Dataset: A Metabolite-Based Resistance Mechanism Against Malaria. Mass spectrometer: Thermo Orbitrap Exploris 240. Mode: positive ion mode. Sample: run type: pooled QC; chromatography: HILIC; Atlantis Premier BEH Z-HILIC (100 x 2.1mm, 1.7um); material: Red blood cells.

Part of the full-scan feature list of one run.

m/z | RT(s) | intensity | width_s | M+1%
723.479 | 937 | 1.4e5 | 13 | -
891.294 | 937 | 1.3e5 | 13 | -
796.103 | 937 | 1.1e5 | 17 | -
74.098 | 937 | 8.9e4 | 18 | -
894.468 | 937 | 8.8e4 | 14 | -
759.901 | 937 | 8.6e4 | 8 | -
802.577 | 937 | 8.6e4 | 14 | -
887.940 | 937 | 7.5e4 | 9 | -
895.701 | 937 | 7.5e4 | 8 | -
800.103 | 938 | 1.6e5 | 27 | -
843.165 | 938 | 9.7e4 | 9 | -
890.353 | 938 | 9.4e4 | 5 | -
723.097 | 938 | 8.5e4 | 6 | -
843.109 | 939 | 1.3e5 | 10 | -
800.366 | 939 | 1.1e5 | 17 | -
832.271 | 939 | 1.1e5 | 7 | -
800.155 | 939 | 1.0e5 | 12 | -
840.722 | 939 | 8.0e4 | 9 | -
896.704 | 939 | 8.0e4 | 18 | -
839.888 | 939 | 7.5e4 | 9 | -
798.475 | 939 | 1.5e5 | 7 | -
802.208 | 939 | 1.3e5 | 6 | -
845.830 | 939 | 1.3e5 | 11 | -
895.584 | 939 | 1.2e5 | 6 | -
844.777 | 939 | 1.2e5 | 8 | -
801.998 | 939 | 1.1e5 | 7 | -
798.052 | 939 | 9.9e4 | 8 | -
894.350 | 939 | 7.9e4 | 6 | -
801.473 | 939 | 6.7e4 | 6 | -
298.187 | 940 | 4.3e5 | 9 | 15
888.234 | 940 | 1.7e5 | 5 | -
796.315 | 940 | 1.6e5 | 7 | -
888.115 | 940 | 1.3e5 | 11 | -
844.944 | 940 | 1.3e5 | 15 | -
838.941 | 940 | 9.7e4 | 10 | 54
893.176 | 941 | 4.1e5 | 59 | -
890.057 | 941 | 1.4e5 | 10 | -
487.213 | 941 | 1.3e5 | 6 | -
799.996 | 941 | 1.0e5 | 6 | -
759.850 | 941 | 1.0e5 | 9 | -
892.762 | 941 | 8.8e4 | 6 | -
846.495 | 941 | 6.8e4 | 6 | -
798.632 | 942 | 1.6e5 | 27 | -
838.831 | 942 | 1.6e5 | 14 | 57
844.274 | 942 | 1.6e5 | 23 | -
893.818 | 942 | 1.3e5 | 6 | -
800.420 | 942 | 1.3e5 | 13 | -
797.843 | 942 | 1.2e5 | 15 | -
68.129 | 943 | 3.4e5 | 5 | -
194.117 | 943 | 3.4e5 | 29 | -
843.333 | 943 | 2.4e5 | 7 | -
889.880 | 943 | 2.0e5 | 18 | -
840.610 | 943 | 1.6e5 | 6 | 154
894.232 | 943 | 1.3e5 | 18 | -
887.291 | 943 | 1.2e5 | 16 | -
796.157 | 943 | 1.0e5 | 6 | -
758.701 | 943 | 9.4e4 | 8 | -
893.993 | 944 | 2.6e5 | 6 | -
842.778 | 944 | 1.5e5 | 14 | -
757.652 | 944 | 1.1e5 | 8 | -
882.464 | 944 | 1.1e5 | 8 | -
657.122 | 944 | 7.7e4 | 8 | -
887.409 | 945 | 1.4e5 | 13 | -
848.943 | 945 | 1.4e5 | 4 | -
845.941 | 945 | 1.2e5 | 13 | -
838.664 | 945 | 1.0e5 | 18 | -
894.409 | 945 | 9.8e4 | 19 | -
171.149 | 946 | 2.8e5 | 354 | -
842.665 | 946 | 2.5e5 | 14 | -
840.666 | 946 | 1.7e5 | 8 | -
842.944 | 946 | 1.7e5 | 5 | -
838.218 | 946 | 1.6e5 | 8 | -
840.775 | 946 | 1.3e5 | 6 | -
651.104 | 946 | 1.1e5 | 15 | -
896.059 | 946 | 1.1e5 | 12 | -
797.947 | 946 | 1.1e5 | 17 | -
799.633 | 947 | 4.0e5 | 17 | -
779.882 | 947 | 2.7e5 | 12 | -
840.332 | 947 | 2.3e5 | 13 | -
666.070 | 947 | 2.2e5 | 11 | -
857.067 | 947 | 2.2e5 | 11 | -
846.997 | 947 | 1.9e5 | 10 | -
896.642 | 947 | 1.7e5 | 10 | -
845.277 | 947 | 1.4e5 | 6 | -
846.164 | 947 | 1.4e5 | 7 | -
896.137 | 947 | 1.3e5 | 11 | 111
795.999 | 947 | 1.2e5 | 6 | -
846.554 | 947 | 1.0e5 | 15 | -
850.162 | 947 | 8.5e4 | 9 | 85
203.223 | 947 | 7.7e4 | 21 | -
779.335 | 948 | 4.7e5 | 7 | -
857.769 | 948 | 4.7e5 | 6 | -
857.168 | 948 | 4.6e5 | 7 | 123
714.642 | 948 | 3.7e5 | 9 | -
799.053 | 948 | 3.2e5 | 8 | -
721.288 | 948 | 3.1e5 | 12 | -
307.083 | 948 | 3.1e5 | 7 | -
891.237 | 948 | 2.9e5 | 7 | -
796.105 | 948 | 2.7e5 | 3 | -
68.241 | 948 | 2.7e5 | 7 | -
723.383 | 948 | 2.6e5 | 9 | -
796.262 | 948 | 2.5e5 | 11 | -
714.892 | 948 | 2.4e5 | 10 | -
799.944 | 948 | 2.3e5 | 15 | -
721.383 | 948 | 2.3e5 | 14 | -
894.055 | 948 | 2.1e5 | 10 | -
887.349 | 948 | 2.1e5 | 7 | -
846.061 | 948 | 2.1e5 | 6 | -
794.207 | 948 | 2.0e5 | 7 | -
723.096 | 948 | 2.0e5 | 5 | -
889.646 | 948 | 1.9e5 | 10 | -
844.329 | 948 | 1.9e5 | 12 | 97
838.886 | 948 | 1.9e5 | 10 | 70
780.064 | 948 | 1.8e5 | 15 | -
798.999 | 948 | 1.8e5 | 42 | -
798.000 | 948 | 1.7e5 | 25 | -
779.244 | 948 | 1.7e5 | 36 | -
896.291 | 948 | 1.6e5 | 15 | -
797.632 | 948 | 1.6e5 | 11 | -
893.587 | 948 | 1.5e5 | 11 | -
892.470 | 948 | 1.5e5 | 10 | -
798.947 | 948 | 1.5e5 | 23 | -
632.132 | 948 | 1.4e5 | 7 | -
838.051 | 948 | 1.3e5 | 23 | -
896.408 | 948 | 1.3e5 | 10 | -
896.349 | 948 | 1.2e5 | 6 | -
838.165 | 948 | 1.2e5 | 6 | 116
886.526 | 948 | 1.1e5 | 12 | -
721.478 | 948 | 1.1e5 | 14 | -
639.614 | 948 | 8.5e4 | 9 | -
93.476 | 948 | 8.1e4 | 27 | -
93.488 | 948 | 6.9e4 | 39 | -
759.551 | 949 | 5.3e5 | 6 | -
843.890 | 949 | 4.8e5 | 7 | 58
723.240 | 949 | 4.1e5 | 7 | -
844.001 | 949 | 3.3e5 | 9 | -
889.941 | 949 | 3.0e5 | 13 | -
670.076 | 949 | 2.7e5 | 14 | 34
759.702 | 949 | 2.7e5 | 8 | -
721.240 | 949 | 2.6e5 | 11 | -
888.057 | 949 | 2.5e5 | 6 | -
779.973 | 949 | 2.4e5 | 9 | -
840.387 | 949 | 2.2e5 | 11 | -
170.117 | 949 | 2.2e5 | 58 | -
838.275 | 949 | 1.9e5 | 6 | -
800.155 | 949 | 1.7e5 | 5 | -
893.647 | 949 | 1.7e5 | 11 | -
308.091 | 949 | 1.7e5 | 7 | -
850.335 | 949 | 1.6e5 | 29 | -
893.880 | 949 | 1.6e5 | 5 | -
188.128 | 949 | 1.5e5 | 63 | -
887.231 | 949 | 1.5e5 | 14 | -
796.421 | 949 | 1.4e5 | 33 | -
888.940 | 949 | 1.3e5 | 6 | -
175.119 | 949 | 1.2e5 | 8 | -
832.343 | 949 | 9.7e4 | 30 | -
806.157 | 949 | 8.5e4 | 7 | -
779.791 | 950 | 4.1e5 | 11 | -
893.353 | 950 | 3.8e5 | 34 | 50
893.117 | 950 | 3.7e5 | 21 | -
800.051 | 950 | 3.0e5 | 9 | -
723.192 | 950 | 2.9e5 | 18 | -
841.834 | 950 | 2.8e5 | 10 | -
798.264 | 950 | 2.6e5 | 5 | -
723.144 | 950 | 2.6e5 | 9 | -
714.725 | 950 | 2.6e5 | 9 | -
840.498 | 950 | 2.5e5 | 12 | -
798.369 | 950 | 2.5e5 | 9 | -
857.869 | 950 | 2.5e5 | 19 | -
840.555 | 950 | 2.3e5 | 23 | -
758.451 | 950 | 2.2e5 | 7 | -
714.809 | 950 | 2.1e5 | 18 | -
890.353 | 950 | 1.8e5 | 7 | -
891.882 | 950 | 1.8e5 | 16 | -
888.291 | 950 | 1.7e5 | 9 | -
889.586 | 950 | 1.6e5 | 9 | -
889.703 | 950 | 1.6e5 | 16 | -
891.645 | 950 | 1.1e5 | 12 | -
839.609 | 950 | 1.1e5 | 9 | -
796.581 | 950 | 8.6e4 | 10 | -
841.723 | 951 | 4.9e5 | 10 | -
893.412 | 951 | 3.4e5 | 21 | -
723.287 | 951 | 3.4e5 | 9 | -
889.822 | 951 | 3.1e5 | 8 | -
893.058 | 951 | 2.5e5 | 11 | -
891.294 | 951 | 2.5e5 | 5 | -
721.335 | 951 | 2.3e5 | 25 | -
845.662 | 951 | 1.9e5 | 7 | -
842.166 | 951 | 1.9e5 | 17 | -
838.997 | 951 | 1.9e5 | 9 | -
891.763 | 951 | 1.6e5 | 13 | -
839.666 | 951 | 1.4e5 | 18 | -
843.111 | 951 | 1.3e5 | 5 | -
794.788 | 951 | 1.2e5 | 5 | -
845.862 | 951 | 1.1e5 | 13 | -
891.178 | 951 | 3.8e5 | 7 | 54
721.430 | 951 | 2.5e5 | 8 | -
757.551 | 951 | 2.4e5 | 15 | -
796.737 | 951 | 2.0e5 | 15 | 71
832.484 | 951 | 1.9e5 | 11 | -
